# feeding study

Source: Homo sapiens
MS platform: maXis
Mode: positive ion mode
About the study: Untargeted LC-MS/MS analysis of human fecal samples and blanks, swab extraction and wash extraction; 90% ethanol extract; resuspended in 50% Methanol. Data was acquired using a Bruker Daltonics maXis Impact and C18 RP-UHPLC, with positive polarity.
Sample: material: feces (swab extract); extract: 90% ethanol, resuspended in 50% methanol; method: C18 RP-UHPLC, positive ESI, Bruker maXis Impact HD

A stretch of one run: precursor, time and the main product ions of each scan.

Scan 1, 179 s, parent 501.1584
# m/z (Th) | rel. int.
501.1572 | 9999
215.1402 | 1686
129.1007 | 1533
116.0687 | 1102
84.0833 | 956
301.0712 | 934
229.1502 | 759
258.1000 | 745
269.1345 | 730
271.1118 | 715
169.0973 | 613
309.1478 | 591
230.0637 | 584
318.0974 | 584

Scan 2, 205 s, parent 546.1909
# m/z (Th) | rel. int.
403.0961 | 9999
404.0972 | 2798
385.0841 | 1252
405.0956 | 531
229.1527 | 494
126.0898 | 493
187.1073 | 461
283.1520 | 384
386.0910 | 372
129.1043 | 313
120.0801 | 245
328.2230 | 229
86.0975 | 228
357.0985 | 225

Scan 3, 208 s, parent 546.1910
# m/z (Th) | rel. int.
403.0962 | 9999
404.0968 | 2142
405.0979 | 1056
385.0852 | 987
126.0904 | 612
143.1183 | 602
136.0741 | 323
283.1502 | 304
546.1880 | 264
171.1116 | 261
84.0446 | 259
386.0923 | 251
233.1123 | 248
228.1376 | 247

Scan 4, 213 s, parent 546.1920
# m/z (Th) | rel. int.
403.0959 | 9999
404.0970 | 2256
385.0840 | 1092
405.0929 | 729
126.0919 | 665
200.1379 | 600
546.1881 | 314
136.0740 | 233
386.0885 | 228
129.1022 | 225
283.1166 | 218
285.1279 | 203

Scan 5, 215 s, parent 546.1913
# m/z (Th) | rel. int.
403.0957 | 9999
404.0981 | 2573
385.0855 | 1116
405.0948 | 781
126.0913 | 586
386.0878 | 329
546.1906 | 318

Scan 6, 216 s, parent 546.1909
# m/z (Th) | rel. int.
403.0953 | 9999
404.0970 | 2167
385.0866 | 1086
405.0949 | 798
126.0907 | 502
231.0973 | 440
481.2630 | 313
386.0889 | 301
546.1896 | 256

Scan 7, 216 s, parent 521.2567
# m/z (Th) | rel. int.
521.2557 | 9999
136.0753 | 448
180.1025 | 446
86.0965 | 377
339.1124 | 287
89.0604 | 280
215.1404 | 274
159.0896 | 259
310.1748 | 257
230.0753 | 250
279.1210 | 250
120.0826 | 244
168.1059 | 239
284.0999 | 229

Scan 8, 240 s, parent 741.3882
# m/z (Th) | rel. int.
741.3881 | 9999
180.1015 | 96

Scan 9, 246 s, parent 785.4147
# m/z (Th) | rel. int.
785.4178 | 9999
180.1003 | 373
133.0850 | 291
413.2113 | 289
403.1908 | 281
120.0797 | 272
271.1240 | 270
367.0869 | 267
415.1948 | 267
136.0746 | 255
143.1170 | 255
268.1213 | 253
413.1718 | 248
323.1471 | 239

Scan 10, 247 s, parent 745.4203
# m/z (Th) | rel. int.
745.4196 | 9999
180.1008 | 579
209.0769 | 323
742.3900 | 267
337.1632 | 260
173.1277 | 252
223.0924 | 251
411.1340 | 245
229.1551 | 240
255.1221 | 234
371.1751 | 222
494.2389 | 221
383.1986 | 209
86.0969 | 207

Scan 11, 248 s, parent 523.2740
# m/z (Th) | rel. int.
523.2720 | 9999
520.2631 | 2597
520.7659 | 1938
180.1021 | 1636
521.2709 | 1174
233.0789 | 629
133.0869 | 576
311.1467 | 350
281.1336 | 337
89.0593 | 324
393.2107 | 319
305.1571 | 311
498.2477 | 281
498.7579 | 249

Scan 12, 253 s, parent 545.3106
# m/z (Th) | rel. int.
133.0859 | 9999
89.0599 | 9758
180.1018 | 6878
177.1117 | 3581
155.0703 | 3396
542.2759 | 3022
199.0965 | 3003
137.0575 | 2704
206.1192 | 2497
543.2755 | 2266
111.0434 | 2117
233.0793 | 2053
542.7816 | 2013
404.2202 | 1984

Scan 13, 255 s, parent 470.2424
# m/z (Th) | rel. int.
470.2405 | 9999
347.1711 | 3423
180.1034 | 3044
166.0867 | 1797
126.0916 | 1728
267.1208 | 1588
345.1866 | 1455
182.0924 | 1435
209.0754 | 1307
467.2322 | 1283
156.0764 | 1198
343.1662 | 1045
468.3006 | 1037
110.0717 | 997

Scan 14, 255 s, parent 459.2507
# m/z (Th) | rel. int.
180.1021 | 9999
181.1045 | 1213
157.0602 | 1117
414.2975 | 931
126.0909 | 418
233.0784 | 382
168.0738 | 340
139.0497 | 336
123.0411 | 300
195.0998 | 276
168.0990 | 272
331.1666 | 268
237.1082 | 257
393.2105 | 252

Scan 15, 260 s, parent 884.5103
# m/z (Th) | rel. int.
698.4097 | 9999
415.2199 | 5873
514.2877 | 5502
187.1085 | 5366
627.3748 | 4411
680.3953 | 3755
496.2761 | 3686
699.4183 | 3296
585.3256 | 3288
201.1247 | 3235
311.0833 | 2712
515.2921 | 2693
628.3714 | 2639
599.3411 | 2585

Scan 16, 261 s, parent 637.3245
# m/z (Th) | rel. int.
344.1738 | 9999
637.3235 | 3974
343.1654 | 3567
633.8397 | 3227
634.3417 | 2458
345.1770 | 2307
469.2579 | 1738
512.2403 | 1250
634.8430 | 732
470.2600 | 633
513.2435 | 530
468.2520 | 250
180.1020 | 237

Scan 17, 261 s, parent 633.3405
# m/z (Th) | rel. int.
633.3389 | 9999
344.1741 | 3579
343.1672 | 1493
630.3299 | 1296
630.8324 | 825
469.2577 | 759
512.2410 | 561
631.3327 | 433
345.1784 | 412
133.0858 | 386
89.0601 | 317
393.2124 | 203
437.2379 | 201
180.1027 | 177

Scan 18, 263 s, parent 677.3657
# m/z (Th) | rel. int.
677.3661 | 9999
674.3577 | 1221
133.0862 | 830
674.8578 | 774
89.0598 | 508
180.1029 | 426
675.3625 | 316
177.1122 | 256
437.2409 | 256
349.1819 | 224
481.2632 | 218
305.1618 | 153
393.2099 | 144
525.2911 | 125

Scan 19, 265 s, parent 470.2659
# m/z (Th) | rel. int.
345.1818 | 9999
470.2661 | 4626
346.1850 | 2710
166.0862 | 1692
156.0768 | 1296
344.1737 | 1188
180.1024 | 972
285.1606 | 767
126.0909 | 751
110.0715 | 629
468.3083 | 508
301.1581 | 448
83.0859 | 446
303.1720 | 423

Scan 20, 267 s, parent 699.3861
# m/z (Th) | rel. int.
699.3788 | 9999
696.3704 | 1145
696.8715 | 835
133.0860 | 428
697.3748 | 363
89.0598 | 355
180.1014 | 233
481.2642 | 188
437.2377 | 166
393.2114 | 154
177.1115 | 148
697.8714 | 134
525.2901 | 119
305.1576 | 113

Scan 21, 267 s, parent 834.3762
# m/z (Th) | rel. int.
180.1021 | 9999
530.1960 | 1528
305.1864 | 1305
181.1057 | 1131
531.2001 | 497
306.1904 | 280

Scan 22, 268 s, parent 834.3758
# m/z (Th) | rel. int.
180.1023 | 9999
305.1868 | 1399
530.1967 | 1226
181.1053 | 1168
531.2001 | 496
306.1892 | 279

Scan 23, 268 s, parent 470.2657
# m/z (Th) | rel. int.
345.1826 | 9999
470.2668 | 5351
180.1018 | 2009
346.1850 | 1623
468.3062 | 1614
166.0868 | 1317
344.1746 | 1017
156.0759 | 895
126.0913 | 747
110.0727 | 675
301.1533 | 644
285.1597 | 536
422.3030 | 390
272.1536 | 378

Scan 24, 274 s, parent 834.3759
# m/z (Th) | rel. int.
180.1022 | 9999
530.1973 | 1384
305.1862 | 1369
831.9576 | 1354
831.4598 | 1335
181.1053 | 1152
832.4603 | 716
531.1992 | 433
306.1898 | 293
303.1731 | 225

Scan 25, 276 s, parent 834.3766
# m/z (Th) | rel. int.
180.1022 | 9999
831.9599 | 2171
831.4598 | 2149
305.1866 | 1427
530.1956 | 1204
832.4624 | 1027
181.1044 | 1016
531.1994 | 448
503.2632 | 281
306.1903 | 234

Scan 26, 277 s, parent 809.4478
# m/z (Th) | rel. int.
809.4455 | 9999
133.0858 | 1780
89.0607 | 1579
806.4343 | 1139
177.1111 | 842
806.9388 | 795
180.1019 | 705
329.1599 | 695
504.2661 | 531
503.2625 | 492
327.2138 | 471
525.2868 | 406
807.4349 | 390
375.2528 | 376

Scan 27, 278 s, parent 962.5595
# m/z (Th) | rel. int.
617.3339 | 9999
481.2790 | 8827
445.2608 | 7719
375.2554 | 7006
315.2322 | 5185
595.3496 | 4480
618.3395 | 4235
387.2200 | 3735
369.2066 | 3432
633.2964 | 3252
482.2834 | 2485
593.3421 | 2273
403.2467 | 2215
357.2451 | 2113

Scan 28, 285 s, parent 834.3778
# m/z (Th) | rel. int.
180.1024 | 9999
530.1976 | 2014
181.1057 | 1212
305.1870 | 1135
531.2009 | 625
306.1900 | 246

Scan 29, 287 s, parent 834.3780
# m/z (Th) | rel. int.
180.1025 | 9999
530.1976 | 1887
181.1057 | 1203
305.1876 | 1014
531.2004 | 604
306.1901 | 235

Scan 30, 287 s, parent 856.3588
# m/z (Th) | rel. int.
552.1790 | 9999
180.1022 | 4502
553.1822 | 2531
554.1755 | 852
305.1880 | 713
181.1039 | 598
315.1688 | 597
427.0950 | 341
530.1990 | 296
260.0014 | 292
555.1838 | 274
597.3641 | 256
209.0803 | 231

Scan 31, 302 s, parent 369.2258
# m/z (Th) | rel. int.
369.2255 | 9999
237.1102 | 1931
123.0814 | 1590
224.0382 | 1566
123.0427 | 1405
105.0700 | 1256
209.0796 | 1182
367.1691 | 1163
107.0865 | 1157
169.0987 | 1139
367.2068 | 1114
367.1393 | 959
235.1310 | 953
195.1185 | 928

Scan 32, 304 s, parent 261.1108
# m/z (Th) | rel. int.
261.1131 | 9999
259.1169 | 1160
123.0801 | 926
95.0858 | 654
109.0679 | 620
107.0874 | 603
160.9897 | 591
157.0183 | 574
179.0012 | 529
137.0974 | 472
157.0653 | 455
139.0755 | 443
159.0315 | 438
124.9934 | 432

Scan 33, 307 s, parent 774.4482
# m/z (Th) | rel. int.
774.4498 | 9999
649.3624 | 5756
357.1838 | 5219
650.3650 | 2815
180.1035 | 1717
482.2663 | 1576
123.0409 | 1568
470.2708 | 1384
345.1792 | 1285
255.1201 | 1177
483.2655 | 1104
358.1890 | 1057
209.0797 | 984
283.1140 | 984

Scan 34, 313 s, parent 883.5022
# m/z (Th) | rel. int.
883.4995 | 9999
591.3221 | 6410
593.3368 | 4636
468.2503 | 3432
881.4874 | 3220
592.3232 | 2866
760.4288 | 2522
343.1672 | 2411
758.4158 | 2297
466.2365 | 2245
180.1035 | 1765
759.4199 | 1686
469.2552 | 1570
594.3438 | 1474

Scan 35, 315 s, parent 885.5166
# m/z (Th) | rel. int.
885.5178 | 9999
593.3379 | 4216
468.2520 | 3642
760.4295 | 2481
883.5002 | 1832
343.1665 | 1431
594.3391 | 1416
180.1027 | 1267
761.4376 | 1241
466.2361 | 909
581.3362 | 899
456.2520 | 878
591.3197 | 870
469.2542 | 750

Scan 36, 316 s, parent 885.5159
# m/z (Th) | rel. int.
885.5204 | 9999
468.2523 | 4587
883.4961 | 4553
593.3372 | 3991
760.4317 | 2514
180.1018 | 2317
343.1689 | 1764
594.3397 | 1747
591.3241 | 1678
469.2504 | 1166
255.1236 | 1106
470.2534 | 1021
581.3351 | 952
761.4380 | 888

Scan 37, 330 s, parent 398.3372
# m/z (Th) | rel. int.
398.3375 | 9999
98.0960 | 131
123.0397 | 68

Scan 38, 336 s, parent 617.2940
# m/z (Th) | rel. int.
148.0740 | 9999
166.0839 | 5058
540.0068 | 2274
301.1512 | 1871
283.1421 | 1512
291.1680 | 1170
123.0412 | 1159
209.0745 | 1156
455.9834 | 1101
149.0767 | 1096
273.1588 | 992
237.1083 | 937
475.9863 | 833
197.0799 | 800

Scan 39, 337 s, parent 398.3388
# m/z (Th) | rel. int.
398.3391 | 9999
396.3263 | 150
209.0757 | 120
123.0411 | 104
145.0991 | 85
175.1083 | 80
81.0716 | 77
151.1104 | 70
267.1132 | 70
157.0133 | 69
151.0740 | 63
99.0461 | 55
127.0746 | 55
191.1061 | 53

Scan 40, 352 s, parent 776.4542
# m/z (Th) | rel. int.
180.1004 | 9999
484.2773 | 9940
485.2808 | 3266
359.1939 | 2497
181.1037 | 1022
305.1840 | 978
486.2839 | 934
303.1677 | 615
123.0400 | 405
360.1971 | 331
306.1873 | 329
181.0851 | 289
137.0557 | 280
295.1470 | 239

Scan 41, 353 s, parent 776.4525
# m/z (Th) | rel. int.
180.1010 | 9999
484.2774 | 9672
485.2793 | 3083
359.1941 | 2340
181.1029 | 946
305.1842 | 770
360.2007 | 702
123.0412 | 640
303.1696 | 547
209.0772 | 518
486.2852 | 511
255.1190 | 432
137.0563 | 422
181.0852 | 395

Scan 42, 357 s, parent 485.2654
# m/z (Th) | rel. int.
162.1108 | 9999
123.0411 | 1576
426.1910 | 1339
163.1147 | 1164
209.0768 | 766
413.3058 | 615
159.1151 | 554
197.0784 | 547
324.1632 | 514
223.0924 | 505
179.0659 | 494
237.1057 | 490
193.1192 | 477
471.3069 | 464

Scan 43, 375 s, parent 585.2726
# m/z (Th) | rel. int.
253.1316 | 9999
123.0409 | 5312
345.1439 | 5063
254.1370 | 3696
267.1194 | 2961
329.1538 | 2438
123.0786 | 2402
181.0834 | 2285
209.0802 | 2176
253.1063 | 2125
137.0574 | 2103
238.1092 | 2081
235.1305 | 2044
237.1063 | 1877

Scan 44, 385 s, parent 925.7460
# m/z (Th) | rel. int.
187.1075 | 9999
129.1013 | 1525
209.0906 | 1439
188.1099 | 1244
922.0010 | 997
499.2849 | 618
86.0968 | 542
298.1397 | 540
612.3704 | 529
242.1828 | 437
316.1470 | 435
244.0918 | 398
481.2747 | 344
84.0804 | 334

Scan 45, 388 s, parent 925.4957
# m/z (Th) | rel. int.
187.1067 | 9999
921.9956 | 3369
129.1003 | 2232
123.0411 | 2112
923.0088 | 1828
271.1133 | 1644
197.0777 | 1627
195.1006 | 1540
209.0880 | 1483
499.2856 | 1286
123.0798 | 1276
181.0838 | 1200
541.3113 | 1062
311.1443 | 1056

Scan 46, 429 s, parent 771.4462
# m/z (Th) | rel. int.
771.4508 | 9999
137.0567 | 1378
123.0425 | 1154
209.0792 | 986
237.1122 | 925
197.0797 | 790
351.1768 | 784
123.0796 | 777
211.0936 | 764
235.1302 | 712
267.1216 | 687
255.1192 | 681
769.3953 | 669
97.0645 | 633

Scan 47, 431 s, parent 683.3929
# m/z (Th) | rel. int.
683.3959 | 9999
365.1370 | 3571
237.1078 | 2903
123.0411 | 2837
197.0764 | 2636
137.0561 | 2340
181.0826 | 2074
341.1583 | 1937
179.0666 | 1860
209.0782 | 1842
193.0825 | 1783
195.1020 | 1700
381.1883 | 1576
97.0660 | 1557

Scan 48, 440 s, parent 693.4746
# m/z (Th) | rel. int.
693.4756 | 9999
197.0772 | 442
169.0872 | 346
123.0407 | 326
329.1576 | 313
181.0829 | 308
195.0999 | 294
223.0946 | 294
123.0792 | 280
97.0637 | 276
209.0777 | 258
255.1197 | 247
691.4053 | 246
267.1239 | 245

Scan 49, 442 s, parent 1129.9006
# m/z (Th) | rel. int.
359.2946 | 9999
360.2983 | 2568
341.2848 | 1556
323.2726 | 446
149.1325 | 410
342.2870 | 410
361.2990 | 337
177.1635 | 318
249.1869 | 307
195.1379 | 297
263.1992 | 296
135.1170 | 292
245.2277 | 283
223.1704 | 276

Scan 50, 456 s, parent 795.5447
# m/z (Th) | rel. int.
795.5458 | 9999
123.0414 | 241
209.0784 | 220
137.0567 | 208
255.1217 | 182
793.4210 | 160
267.1201 | 152
181.0843 | 150
207.0993 | 149
253.1019 | 138
223.0919 | 132
357.1533 | 126
195.0982 | 125
179.0680 | 125

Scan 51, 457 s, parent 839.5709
# m/z (Th) | rel. int.
839.5710 | 9999
123.0406 | 494
197.0781 | 292
181.0829 | 278
209.0775 | 260
255.1207 | 244
195.0995 | 217
837.4436 | 195
137.0558 | 189
237.1132 | 186
223.0943 | 177
459.2195 | 177
341.1585 | 166
179.0679 | 149

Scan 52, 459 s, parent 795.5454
# m/z (Th) | rel. int.
795.5447 | 9999
123.0421 | 327
209.0771 | 268
123.0811 | 188
793.4091 | 174
181.0840 | 166
381.1873 | 145
237.1090 | 141
97.0658 | 139
197.0771 | 134
403.1908 | 126
177.0902 | 122
137.0578 | 116
792.3953 | 114

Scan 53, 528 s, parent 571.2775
# m/z (Th) | rel. int.
123.0417 | 9999
181.0827 | 5239
209.0780 | 5200
137.0571 | 4829
329.1586 | 3974
325.1666 | 3300
195.0996 | 3235
313.1617 | 3215
197.0810 | 3208
255.1201 | 3003
295.1537 | 2558
271.1155 | 2553
311.1488 | 2440
309.1685 | 2380

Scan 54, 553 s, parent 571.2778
# m/z (Th) | rel. int.
123.0423 | 9999
209.0795 | 5322
137.0583 | 4438
181.0849 | 4218
195.1021 | 3921
329.1586 | 3857
237.1115 | 3667
197.0783 | 3086
311.1489 | 3012
295.1525 | 2932
251.1273 | 2759
253.1082 | 2741
323.1503 | 2734
267.1217 | 2695

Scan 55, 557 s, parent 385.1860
# m/z (Th) | rel. int.
255.1225 | 9999
123.0426 | 6269
123.0805 | 3884
195.1020 | 3523
183.0639 | 3308
121.0632 | 3203
181.0863 | 3078
137.0581 | 2357
179.1071 | 2187
209.0793 | 2043
237.1109 | 1977
137.0970 | 1913
197.0800 | 1899
109.1022 | 1800

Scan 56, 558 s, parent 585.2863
# m/z (Th) | rel. int.
299.1409 | 9999
123.0429 | 4460
329.1590 | 3662
209.0792 | 3584
197.0788 | 2776
341.1619 | 2627
195.1004 | 2593
137.0577 | 2474
267.1209 | 2291
300.1442 | 2087
223.0945 | 1993
295.1564 | 1927
323.1480 | 1927
181.0849 | 1885

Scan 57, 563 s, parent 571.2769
# m/z (Th) | rel. int.
123.0424 | 9999
181.0835 | 6542
137.0580 | 6469
209.0784 | 5966
197.0805 | 5751
329.1580 | 5707
255.1197 | 4838
313.1638 | 4472
295.1559 | 4028
123.0811 | 3955
311.1455 | 3584
195.1011 | 3564
193.0845 | 3535
267.1221 | 3083

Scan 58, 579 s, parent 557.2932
# m/z (Th) | rel. int.
123.0420 | 9999
181.0843 | 7358
197.0789 | 5707
137.0576 | 5322
295.1527 | 5229
255.1230 | 5195
123.0811 | 5092
209.0790 | 4934
313.1642 | 4196
237.1112 | 4138
195.1011 | 3957
557.2990 | 3564
311.1477 | 3252
555.3122 | 3195

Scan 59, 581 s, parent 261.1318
# m/z (Th) | rel. int.
261.1327 | 9999
259.1163 | 1665
137.0936 | 1219
97.0653 | 1171
123.0831 | 914
119.0852 | 745
105.0696 | 670
121.1016 | 670
173.1312 | 630
93.0699 | 616
161.0966 | 576
151.0747 | 535

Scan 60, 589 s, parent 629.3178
# m/z (Th) | rel. int.
329.1593 | 9999
123.0421 | 6332
197.0807 | 5312
255.1218 | 5209
181.0843 | 4423
341.1581 | 4316
195.1011 | 4211
209.0802 | 4148
137.0580 | 3942
311.1476 | 3571
183.0641 | 3303
325.1632 | 3293
295.1554 | 3095
211.0940 | 2993

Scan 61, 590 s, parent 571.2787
# m/z (Th) | rel. int.
123.0422 | 9999
209.0791 | 6098
181.0849 | 5839
329.1590 | 5478
137.0583 | 5214
197.0807 | 4772
195.0999 | 4655
267.1219 | 4563
255.1222 | 4094
237.1094 | 4047
311.1490 | 3781
123.0805 | 3742
295.1516 | 3574
325.1645 | 3191

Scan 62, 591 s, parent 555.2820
# m/z (Th) | rel. int.
123.0425 | 9999
237.1114 | 7582
552.6374 | 6708
181.0849 | 6523
295.1508 | 4875
267.1220 | 4140
223.0951 | 4099
195.1006 | 4082
255.1229 | 3974
295.1173 | 3625
209.0791 | 3618
137.0580 | 3474
197.0797 | 3391
235.1330 | 3347

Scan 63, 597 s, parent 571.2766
# m/z (Th) | rel. int.
123.0425 | 9999
329.1592 | 8754
197.0802 | 7802
195.1002 | 7743
181.0845 | 7553
255.1212 | 7079
137.0578 | 5956
295.1531 | 5361
123.0806 | 5292
313.1613 | 5263
569.2974 | 5214
237.1112 | 4797
209.0782 | 4692
311.1480 | 4631

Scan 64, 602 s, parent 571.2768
# m/z (Th) | rel. int.
329.1578 | 9999
237.1109 | 9042
123.0418 | 8974
181.0838 | 8425
137.0580 | 7782
195.1005 | 7552
209.0806 | 7332
123.0807 | 6746
197.0789 | 5941
311.1477 | 5664
255.1205 | 5154
179.0682 | 4869
313.1628 | 4869
183.0629 | 4628

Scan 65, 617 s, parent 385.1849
# m/z (Th) | rel. int.
255.1212 | 9999
123.0415 | 9755
183.0630 | 7743
197.0794 | 4763
123.0813 | 4751
181.0847 | 3908
137.0597 | 3833
237.1105 | 2861
195.0986 | 2827
97.0641 | 2641
121.0630 | 2358
179.1047 | 2347
179.0691 | 2301
137.0963 | 2295

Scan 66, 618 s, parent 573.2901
# m/z (Th) | rel. int.
123.0425 | 9999
329.1575 | 8852
197.0795 | 5566
181.0852 | 4838
195.0991 | 4475
255.1222 | 4196
137.0582 | 3471
571.4709 | 3032
179.1057 | 2949
571.3144 | 2922
97.0655 | 2856
311.1468 | 2844
325.1612 | 2805
123.0812 | 2800

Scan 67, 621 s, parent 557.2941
# m/z (Th) | rel. int.
181.0852 | 9999
123.0417 | 9491
195.1000 | 6910
295.1534 | 5894
123.0812 | 5828
137.0579 | 5120
209.0777 | 4404
267.1204 | 4195
255.1236 | 4144
557.2945 | 4096
197.0795 | 4029
253.1073 | 4023
235.1310 | 3869
237.1112 | 3863

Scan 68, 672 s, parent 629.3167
# m/z (Th) | rel. int.
329.1580 | 9999
123.0420 | 6938
124.0869 | 5732
209.0800 | 4897
181.0849 | 4782
313.1602 | 4729
97.0654 | 4394
325.1642 | 4047
323.1455 | 3781
183.0634 | 3767
311.1487 | 3686
255.1211 | 3632
137.0585 | 3613
295.1494 | 3613

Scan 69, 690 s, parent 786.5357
# m/z (Th) | rel. int.
124.0871 | 9999
607.3927 | 4267
551.3309 | 3779
663.4573 | 3684
495.2674 | 3420
608.3978 | 2210
664.4585 | 2147
552.3355 | 1826
125.0906 | 787
496.2713 | 768
237.1109 | 743
197.0799 | 662
123.0822 | 646
123.0408 | 606

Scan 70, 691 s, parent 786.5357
# m/z (Th) | rel. int.
124.0873 | 9999
551.3307 | 4228
607.3926 | 4223
495.2667 | 3371
663.4554 | 3325
608.3976 | 1867
664.4608 | 1675
552.3326 | 1556
496.2724 | 1300
125.0908 | 772
123.0417 | 727
209.0798 | 659
439.2106 | 646
122.0973 | 566

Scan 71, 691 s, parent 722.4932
# m/z (Th) | rel. int.
551.3303 | 9999
495.2691 | 9018
607.3943 | 8695
663.4566 | 5766
552.3323 | 3652
608.3965 | 3493
496.2717 | 3259
664.4573 | 2829
685.4386 | 2617
439.2052 | 1835
609.4007 | 857
686.4414 | 857
665.4628 | 646
553.3380 | 612

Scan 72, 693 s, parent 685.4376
# m/z (Th) | rel. int.
685.4381 | 9999
329.1595 | 1612
123.0418 | 1116
255.1212 | 909
195.1009 | 875
197.0781 | 818
381.1900 | 734
385.1836 | 726
209.0784 | 705
181.0848 | 652
123.0800 | 624
179.1044 | 613
251.1248 | 607
387.1994 | 565

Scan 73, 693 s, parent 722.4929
# m/z (Th) | rel. int.
551.3310 | 9999
495.2690 | 8920
607.3926 | 8080
663.4545 | 5395
685.4387 | 3474
552.3350 | 3340
496.2699 | 3039
608.3975 | 2981
664.4552 | 2773
439.2061 | 1695
329.1567 | 894
255.1201 | 798
123.0419 | 759
665.4568 | 705

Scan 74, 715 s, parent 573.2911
# m/z (Th) | rel. int.
329.1578 | 9999
123.0424 | 7675
181.0830 | 6801
255.1223 | 5268
137.0574 | 4919
197.0788 | 4641
195.0987 | 3444
311.1484 | 3405
313.1639 | 3188
295.1545 | 3047
237.1103 | 2905
179.0703 | 2561
325.1617 | 2514
169.0858 | 2492

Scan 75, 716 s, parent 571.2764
# m/z (Th) | rel. int.
123.0419 | 9999
329.1586 | 8124
181.0838 | 7406
255.1220 | 6796
197.0797 | 5932
209.0803 | 5644
237.1099 | 5331
137.0580 | 5146
267.1201 | 4248
124.0870 | 3703
295.1522 | 3703
311.1465 | 3449
569.3004 | 3398
313.1663 | 3296

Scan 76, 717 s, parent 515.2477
# m/z (Th) | rel. int.
123.0418 | 9999
255.1199 | 6342
197.0795 | 5932
124.0866 | 5917
209.0789 | 5634
181.0833 | 5395
123.0806 | 4196
137.0591 | 3869
513.2697 | 3735
183.0643 | 3662
237.1110 | 2722
267.1229 | 2722
223.0942 | 2707
253.1408 | 2607

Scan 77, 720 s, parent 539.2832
# m/z (Th) | rel. int.
282.2801 | 9999
283.2835 | 1883
295.1526 | 1827
123.0420 | 1760
181.0854 | 1743
237.1110 | 1708
124.0881 | 1706
235.1322 | 1465
281.2942 | 1445
209.0790 | 1388
193.0830 | 1240
195.1005 | 1104
539.2805 | 1077
299.3051 | 1064

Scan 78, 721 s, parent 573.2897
# m/z (Th) | rel. int.
329.1578 | 9999
123.0426 | 8022
197.0790 | 7465
181.0836 | 5903
237.1111 | 5429
209.0781 | 5092
255.1218 | 4643
137.0562 | 4467
311.1471 | 4257
195.0982 | 4235
183.0636 | 4221
253.1425 | 3798
573.2933 | 3689
571.2772 | 3659

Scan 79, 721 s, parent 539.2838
# m/z (Th) | rel. int.
282.2804 | 9999
123.0416 | 3994
181.0835 | 2693
281.2957 | 2658
295.1533 | 2373
237.1113 | 2285
209.0780 | 2065
267.1203 | 1880
195.0998 | 1849
299.3076 | 1810
283.2847 | 1798
223.0960 | 1731
295.1155 | 1692
235.1316 | 1673

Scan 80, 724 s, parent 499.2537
# m/z (Th) | rel. int.
123.0419 | 9999
181.0845 | 8661
255.1210 | 7626
237.1095 | 6108
137.0581 | 5375
177.0888 | 4699
197.0809 | 4533
195.0999 | 4296
295.1537 | 3899
209.0799 | 3828
253.1059 | 3808
179.1066 | 3520
369.1888 | 3200
297.1305 | 3144

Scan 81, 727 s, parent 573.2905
# m/z (Th) | rel. int.
329.1585 | 9999
123.0423 | 7861
181.0837 | 6767
255.1219 | 5629
209.0788 | 5014
197.0791 | 4348
313.1621 | 4179
573.2911 | 4096
137.0589 | 3947
195.0990 | 3757
325.1612 | 3625
223.0943 | 3542
235.1309 | 3344
183.0634 | 3225

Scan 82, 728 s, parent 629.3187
# m/z (Th) | rel. int.
329.1591 | 9999
123.0414 | 5039
197.0793 | 4279
181.0845 | 4262
323.1500 | 3847
255.1207 | 3615
137.0568 | 3554
325.1648 | 3530
237.1093 | 3510
209.0790 | 3247
313.1639 | 3147
183.0636 | 2922
311.1468 | 2895
295.1544 | 2859

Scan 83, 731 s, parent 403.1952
# m/z (Th) | rel. int.
255.1208 | 9999
123.0422 | 6503
197.0771 | 4631
183.0626 | 3403
403.1941 | 2739
181.0852 | 2478
137.0559 | 2348
211.0935 | 2160
139.0753 | 1921
235.1296 | 1806
253.1377 | 1597
165.0528 | 1495
138.0622 | 1488
401.2435 | 1431

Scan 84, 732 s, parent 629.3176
# m/z (Th) | rel. int.
329.1590 | 9999
123.0425 | 6103
181.0840 | 5737
197.0791 | 4416
341.1593 | 4416
195.1004 | 4362
255.1215 | 4199
209.0797 | 3471
323.1488 | 3447
237.1094 | 3425
313.1642 | 3335
137.0573 | 3169
183.0638 | 2929
311.1465 | 2810

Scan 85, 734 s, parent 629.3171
# m/z (Th) | rel. int.
329.1577 | 9999
123.0420 | 4509
255.1202 | 3894
181.0847 | 3667
197.0776 | 3598
137.0588 | 3381
209.0793 | 3115
237.1109 | 2949
195.0987 | 2627
313.1627 | 2624
311.1479 | 2470
193.0837 | 2463
251.1263 | 2394
223.0953 | 2309

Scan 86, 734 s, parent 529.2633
# m/z (Th) | rel. int.
123.0415 | 9999
181.0844 | 7778
209.0792 | 5883
197.0780 | 4677
137.0573 | 4555
255.1212 | 4475
237.1095 | 4091
267.1221 | 3401
211.0943 | 3025
195.0991 | 2971
295.1513 | 2959
223.0948 | 2932
281.1384 | 2583
329.1577 | 2420

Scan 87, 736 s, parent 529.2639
# m/z (Th) | rel. int.
123.0428 | 9999
181.0848 | 7143
209.0792 | 7123
137.0576 | 6435
197.0783 | 6357
267.1209 | 4697
255.1224 | 4423
195.1006 | 3596
211.0938 | 3520
223.0950 | 3469
237.1127 | 3330
295.1542 | 3156
527.2835 | 3144
529.2611 | 3010

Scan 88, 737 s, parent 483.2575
# m/z (Th) | rel. int.
123.0419 | 9999
181.0834 | 8061
237.1102 | 7465
223.0956 | 5082
195.1008 | 4694
483.2584 | 4467
209.0781 | 4397
481.2451 | 4265
137.0566 | 3884
251.1233 | 3828
235.1305 | 3737
295.1498 | 3518
193.0842 | 3320
179.1066 | 3288

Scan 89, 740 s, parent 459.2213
# m/z (Th) | rel. int.
123.0419 | 9999
255.1221 | 9574
183.0625 | 4931
181.0838 | 4692
137.0586 | 4170
197.0793 | 3921
269.1362 | 3628
195.1003 | 2903
209.0793 | 2780
329.1552 | 2517
251.1254 | 2450
179.0679 | 2287
138.0637 | 1897
457.2377 | 1877

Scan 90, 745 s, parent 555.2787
# m/z (Th) | rel. int.
123.0421 | 9999
237.1112 | 5922
181.0838 | 5869
552.6377 | 5458
137.0569 | 4553
295.1538 | 4062
311.1476 | 3935
209.0791 | 3801
295.1165 | 3742
267.1195 | 3669
255.1219 | 3630
195.1001 | 3542
553.2951 | 3244
197.0784 | 3117

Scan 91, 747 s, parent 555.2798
# m/z (Th) | rel. int.
123.0423 | 9999
181.0837 | 9164
237.1109 | 8344
195.0988 | 6674
251.1256 | 5981
552.6392 | 5878
295.1525 | 5717
255.1197 | 5556
235.1314 | 5473
209.0792 | 5414
137.0571 | 5156
193.0846 | 4753
253.1052 | 4477
267.1216 | 4167
